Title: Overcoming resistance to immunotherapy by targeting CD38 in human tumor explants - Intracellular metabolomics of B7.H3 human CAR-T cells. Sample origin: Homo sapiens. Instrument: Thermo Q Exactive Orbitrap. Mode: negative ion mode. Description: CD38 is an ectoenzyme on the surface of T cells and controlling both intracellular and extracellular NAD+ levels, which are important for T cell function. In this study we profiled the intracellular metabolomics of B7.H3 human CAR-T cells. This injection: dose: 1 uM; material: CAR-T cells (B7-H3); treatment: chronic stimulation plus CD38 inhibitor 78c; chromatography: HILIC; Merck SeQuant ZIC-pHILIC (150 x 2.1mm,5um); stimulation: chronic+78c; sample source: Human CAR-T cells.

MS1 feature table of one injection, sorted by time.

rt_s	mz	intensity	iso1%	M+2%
799	240.053	5.5e5	-	-
801	273.025	2.0e5	-	-
802	321.046	3.8e5	14	-
802	194.940	2.9e5	-	-
804	231.014	9.6e5	9	-
804	159.030	6.7e5	8	-
805	187.996	1.6e5	-	-
807	99.009	3.4e5	-	-
807	280.903	2.3e5	-	-
807	240.870	2.2e5	-	-
808	204.999	5.9e5	7	-
808	257.924	2.6e5	-	-
809	366.927	1.8e5	-	-
811	161.009	6.7e5	8	-
813	124.988	6.7e5	-	-
813	319.063	2.1e5	-	-
814	145.098	6.4e5	7	-
815	327.078	3.0e5	13	-
817	390.981	3.5e5	-	-
818	153.112	1.1e6	-	-
818	277.020	3.1e5	-	-
818	185.009	2.1e5	-	-
820	217.035	4.5e5	13	-
820	233.030	4.1e5	-	-
824	145.014	5.3e5	7	-
824	502.013	3.0e5	19	-
824	424.036	2.3e5	17	-
825	370.955	5.5e5	14	7
825	276.931	5.0e5	-	-
825	240.051	4.6e5	11	-
825	115.003	4.4e5	-	-
825	117.019	2.5e5	-	-
826	292.977	5.5e5	9	-
830	209.009	2.4e5	-	-
835	198.988	2.3e5	-	-
838	94.993	2.6e5	-	-
838	192.069	2.3e5	-	-
841	169.098	1.8e5	-	-
845	233.924	2.6e5	-	-
845	234.921	1.7e5	-	-
846	195.086	9.1e5	7	-
846	173.957	8.0e5	-	-
846	369.198	3.7e5	17	-
846	178.060	3.4e5	-	-
846	333.046	3.4e5	-	-
846	379.206	2.5e5	-	-
846	301.050	2.4e5	-	-
846	156.078	1.9e5	-	-
846	182.109	1.7e5	-	-
847	231.014	7.7e5	9	-
847	138.093	4.5e5	-	-
847	235.078	4.2e5	-	-
847	205.094	3.4e5	-	-
847	289.020	3.3e5	-	-
847	94.993	2.7e5	-	-
847	155.947	2.2e5	-	-
847	236.105	1.7e5	-	-
850	174.954	4.9e5	-	-
850	467.141	3.0e5	26	-
853	292.891	5.8e5	-	-
854	310.902	5.6e5	-	-
862	259.009	4.0e5	11	-
870	173.009	3.8e5	-	-
871	347.026	1.2e6	14	3
874	379.052	1.7e5	18	-
876	387.020	2.1e5	16	-
878	94.993	3.3e5	-	-
879	298.913	5.1e5	-	-
879	152.986	2.0e5	-	-
883	273.883	1.2e6	-	-
884	350.860	1.4e6	28	14
884	192.911	7.1e5	-	-
884	274.880	5.5e5	-	-
884	380.905	1.8e5	-	-
884	117.928	1.7e5	-	-
885	196.903	6.0e5	-	-
885	428.838	3.3e5	-	-
885	94.993	3.2e5	-	-
886	270.888	3.5e5	-	-
891	299.004	3.7e5	16	-
893	149.009	5.4e5	-	-
893	94.993	3.6e5	-	-
896	320.895	3.6e5	-	-
898	259.920	1.7e5	-	-
899	112.937	1.2e6	-	-
903	112.937	1.2e6	-	-
910	170.997	3.7e5	-	-
913	95.980	7.9e5	-	-
913	94.993	3.5e5	-	-
913	299.062	2.2e5	-	-
919	94.993	3.6e5	-	-
922	336.898	8.6e5	24	-
923	260.873	3.6e5	-	-
925	135.945	8.4e5	-	-
926	238.891	1.4e6	-	-
926	335.902	2.5e5	-	-
927	406.902	1.3e6	21	-
927	94.993	4.0e5	-	-
927	396.865	3.6e5	29	-
928	158.925	1.8e5	-	-
930	474.842	3.6e5	-	-
932	370.869	2.6e5	-	-
934	414.876	3.0e5	28	-
934	562.858	2.5e5	33	-
942	137.940	3.6e5	-	-
942	220.936	2.9e5	-	-
942	485.879	1.7e5	-	-
944	408.898	1.9e5	-	-
945	244.976	2.9e5	9	-
947	95.980	7.7e5	-	-
947	94.993	4.2e5	-	-
965	411.090	2.9e5	-	-
966	484.879	6.1e5	-	-
975	94.993	4.5e5	-	-
983	94.993	4.8e5	-	-
989	208.934	1.4e6	-	-
989	96.970	1.2e6	-	-
989	95.980	1.2e6	-	-
989	96.977	8.3e5	-	-
989	210.931	5.5e5	-	-
989	98.967	4.4e5	-	-
989	286.912	4.0e5	-	-
989	235.953	2.5e5	-	-
989	288.909	1.7e5	-	-
999	250.947	3.9e5	-	-
1000	328.925	6.1e5	-	-
1001	237.124	7.0e5	-	-
1001	135.945	6.3e5	-	-
1001	94.993	5.2e5	-	-
1001	314.886	2.9e5	-	-
1002	95.980	7.1e5	-	-
1013	239.140	1.7e5	-	-
1019	100.985	1.1e6	-	-
1019	122.967	3.1e5	-	-
1028	354.878	1.8e5	-	-
1030	172.970	3.8e5	-	-
1030	154.960	2.6e5	-	-
1035	96.977	5.7e5	-	-
1035	116.928	5.3e5	-	-
1037	95.980	8.5e5	-	-
1037	313.931	2.7e5	-	-
1040	254.919	2.3e5	-	-
1041	204.913	2.6e5	-	-
1042	116.959	2.0e5	-	-
1043	376.861	1.8e5	-	-
1044	94.993	6.0e5	-	-
1046	140.978	3.4e5	-	-
1046	310.877	2.9e5	-	-
1050	80.012	1.3e6	-	-
1054	726.750	1.7e5	-	-
1055	200.957	3.1e5	-	-
1056	244.905	4.5e5	-	-
1057	306.921	4.0e5	-	-
1059	240.949	2.6e5	-	-
1059	187.960	2.2e5	-	-
1060	120.972	3.4e5	-	-
1061	416.841	4.7e5	-	-
1061	331.893	2.7e5	-	-
1062	185.971	7.7e5	-	-
1062	266.928	4.0e5	-	-
1063	296.918	1.1e6	-	-
1063	163.016	3.5e5	-	-
1063	162.936	2.7e5	-	-
1064	378.886	1.0e6	-	-
1064	123.971	8.1e5	-	-
1064	180.926	7.8e5	-	-
1064	286.890	7.8e5	-	-
1064	384.875	6.6e5	-	-
1064	185.976	5.4e5	-	-
1064	416.899	5.1e5	-	-
1064	211.952	4.3e5	-	-
1064	811.737	4.2e5	-	-
1064	182.923	3.1e5	-	-
1065	362.891	1.2e6	-	-
1065	82.975	9.4e5	-	-
1065	102.990	6.5e5	-	-
1065	246.897	6.5e5	-	-
1065	207.953	6.2e5	-	-
1065	372.893	4.2e5	-	-
1065	82.973	4.0e5	-	-
1065	412.885	3.4e5	-	-
1067	294.920	1.4e6	-	-
1067	303.908	1.4e6	-	-
1067	548.828	1.3e6	-	-
1067	966.013	1.2e6	-	-
1067	648.119	1.2e6	-	-
1067	684.110	1.0e6	-	-
1067	860.384	9.5e5	-	-
1067	315.401	8.9e5	-	-
1067	402.884	8.2e5	-	-
1067	966.348	7.7e5	-	-
1067	468.855	7.3e5	-	-
1067	810.073	7.2e5	-	-
1067	527.829	7.0e5	-	-
1067	909.369	6.4e5	106	-
1067	527.329	6.2e5	-	-
1067	254.928	6.1e5	-	-
1067	103.411	5.8e5	-	-
1067	705.773	5.7e5	-	-
1067	739.429	5.4e5	-	-
1067	85.752	5.0e5	-	-
1067	83.725	4.0e5	-	-
1067	386.880	3.9e5	-	-
1068	356.904	8.9e5	-	-
1068	732.428	7.9e5	-	-
1068	852.722	7.2e5	-	-
1068	896.039	7.1e5	-	-
1068	228.916	6.8e5	-	-
1068	165.973	5.8e5	-	-
1068	449.860	5.0e5	-	-
1068	392.854	4.7e5	-	-
1068	87.974	4.4e5	-	-
1069	767.751	1.3e6	-	-
1069	256.926	1.3e6	-	-
1069	719.097	1.2e6	103	-
1069	932.696	1.2e6	-	-
1069	590.814	1.0e6	-	-
1069	874.049	1.0e6	-	-
1069	601.804	9.4e5	-	-
1069	73.978	9.0e5	-	-
1069	323.905	7.5e5	-	-
1069	352.862	7.3e5	-	-
1069	183.984	7.1e5	-	-
1069	780.752	6.9e5	-	-
1069	73.977	6.4e5	-	-
1069	100.001	6.2e5	-	-
1069	782.078	5.9e5	-	-
1069	76.198	5.8e5	-	-
1069	242.945	5.7e5	-	-
1069	163.015	5.4e5	-	-
1069	750.266	4.8e5	-	-
1069	708.273	4.3e5	-	-
1069	91.739	4.2e5	-	-
1070	420.864	1.3e6	-	-
1070	454.351	1.2e6	-	-
1070	951.191	9.5e5	108	-
1070	376.906	8.5e5	-	-
1070	205.965	8.3e5	-	-
1070	271.937	8.0e5	-	-
1070	162.950	7.5e5	-	-
1070	310.934	6.3e5	-	-
1070	100.219	5.2e5	-	-
1070	87.972	5.1e5	-	-
1070	162.904	4.9e5	-	-
1070	886.727	4.8e5	-	-
1070	229.024	4.5e5	-	-
1070	93.861	3.5e5	-	-
1071	389.876	1.3e6	-	-
1071	335.397	1.3e6	-	-
1071	855.729	1.2e6	-	-
1071	944.358	1.1e6	-	-
1071	661.449	1.1e6	-	-
1071	984.176	9.3e5	64	-
1071	979.345	9.3e5	-	-
1071	895.705	8.7e5	-	-
1071	845.396	8.1e5	-	-
1071	655.290	7.5e5	-	-
1071	917.701	6.7e5	-	-
1071	103.413	5.8e5	-	-
1071	222.926	4.4e5	-	-
1071	180.970	3.8e5	-	-
1073	91.639	1.4e6	-	-
1073	683.776	1.1e6	-	-
1073	754.420	1.1e6	103	-
1073	803.405	1.1e6	-	-
1073	91.637	1.0e6	-	-
1073	79.865	9.3e5	-	-
1073	746.756	9.0e5	-	-
1073	454.852	8.6e5	-	-
1073	919.701	7.9e5	-	-
1073	70.313	7.2e5	-	-
1073	79.864	7.1e5	-	-
1073	82.087	5.7e5	-	-
1073	82.085	5.4e5	-	-
1073	85.751	4.7e5	-	-
1073	93.860	3.3e5	-	-
1075	692.784	1.2e6	-	-
1075	171.960	1.2e6	-	-
1075	343.896	1.2e6	-	-
1075	909.035	1.1e6	-	-
1075	294.886	1.0e6	-	-
1075	768.084	8.6e5	-	-
1075	237.932	7.7e5	-	-
1075	76.200	7.5e5	-	-
1075	354.892	6.7e5	-	-
1075	586.817	6.3e5	-	-
1075	70.312	6.0e5	-	-
1075	161.976	4.9e5	-	-
1075	81.015	2.4e5	-	-
1076	190.943	1.3e6	-	-
1076	387.878	8.8e5	-	-
1076	204.970	7.9e5	-	-
1076	972.685	7.2e5	-	-
1076	186.972	6.3e5	-	-
1076	101.989	5.9e5	-	-
1076	705.773	4.6e5	-	-
1077	838.395	1.2e6	89	-
1077	860.718	8.7e5	-	-
1077	931.025	8.0e5	-	-
1077	124.971	6.8e5	-	-
1077	145.979	2.8e5	-	-
1078	270.942	7.4e5	-	-
1078	732.763	7.1e5	-	-
1078	417.861	6.6e5	-	-
1078	168.961	5.4e5	-	-
1078	228.839	4.6e5	-	-
1078	162.971	4.4e5	-	-
1078	142.982	4.1e5	-	-
1079	372.893	3.7e5	-	-
1079	208.954	3.7e5	-	-
1079	333.898	3.1e5	-	-
1079	416.899	3.0e5	-	-
1080	434.855	3.1e5	-	-
1080	540.819	2.9e5	-	-
1080	481.855	2.8e5	-	-
1080	187.960	2.1e5	-	-
1081	163.016	3.9e5	-	-
1081	269.958	3.3e5	-	-
1081	162.983	2.8e5	-	-
1081	228.970	2.4e5	-	-
1081	91.739	1.8e5	-	-
1083	122.972	4.0e5	-	-
1083	331.893	2.9e5	-	-
1083	378.903	2.0e5	-	-
1084	315.901	4.2e5	-	-
1084	185.976	2.4e5	-	-
1085	914.026	1.9e5	-	-
1085	944.691	1.9e5	-	-
1086	100.989	2.8e5	-	-
1086	958.677	2.4e5	-	-
1086	240.949	2.1e5	-	-
1087	306.921	4.1e5	-	-
1087	188.930	2.9e5	-	-
1088	852.713	4.1e5	-	-
1088	200.957	4.1e5	-	-
1088	885.697	3.6e5	-	-
1088	900.695	3.6e5	-	-
1088	759.411	3.1e5	-	-
1088	938.676	2.6e5	-	-
1089	673.768	9.9e5	20	-
1089	620.785	9.6e5	15	-
1089	746.745	8.0e5	-	-
1089	567.801	6.3e5	-	-
1089	779.733	5.8e5	-	-
1089	799.728	5.5e5	33	-
1089	905.693	3.7e5	-	-
1089	794.731	3.6e5	-	-
1089	843.384	3.0e5	-	-
1089	830.052	2.2e5	-	-
1089	924.681	2.1e5	-	-
1091	640.780	9.4e5	-	-
1091	726.749	7.0e5	33	-
1091	461.836	4.6e5	-	-
1091	832.714	3.8e5	-	-
1091	808.061	3.0e5	-	-
1091	409.356	2.8e5	83	-
1091	328.888	2.7e5	-	-
1091	674.270	2.7e5	73	-
1091	668.764	2.5e5	-	-
1091	724.086	2.3e5	-	-
1091	342.882	2.2e5	-	-
1091	356.374	2.0e5	-	-
1092	562.799	1.3e6	9	-
1092	840.703	9.5e5	20	-
1092	734.736	8.9e5	15	-
1092	693.764	8.3e5	28	-
1092	946.667	7.0e5	-	-
1092	754.734	3.5e5	-	-
1092	701.751	3.2e5	41	-
1092	500.823	3.2e5	-	-
1092	860.700	3.1e5	-	-
1092	787.719	3.1e5	-	-
1092	587.797	2.8e5	-	-
1092	302.890	2.6e5	-	-
1092	889.357	1.9e5	-	-
1092	913.680	1.8e5	-	-
1093	284.898	1.0e6	-	-
1093	681.755	5.8e5	-	-
1093	648.767	4.0e5	31	-
1093	807.715	2.8e5	-	-
1093	893.685	2.1e5	-	-
1093	458.831	1.9e5	-	-
1094	709.738	3.7e5	-	-
1094	575.788	3.0e5	-	-
1094	469.823	2.8e5	-	-
1094	762.722	2.4e5	-	-
1094	595.784	2.0e5	55	-
1095	363.859	5.7e5	21	-
1095	856.677	4.2e5	-	-
1095	383.856	4.0e5	24	-
1095	636.758	4.0e5	25	-
1095	750.712	3.7e5	28	-
1095	742.722	3.0e5	-	-
1095	656.754	2.9e5	35	-
1095	795.707	2.2e5	-	-
1095	803.694	1.8e5	44	-
1096	180.932	5.8e5	-	-
1096	288.895	5.0e5	-	-
1096	96.977	4.4e5	-	-
1096	578.773	3.9e5	-	-
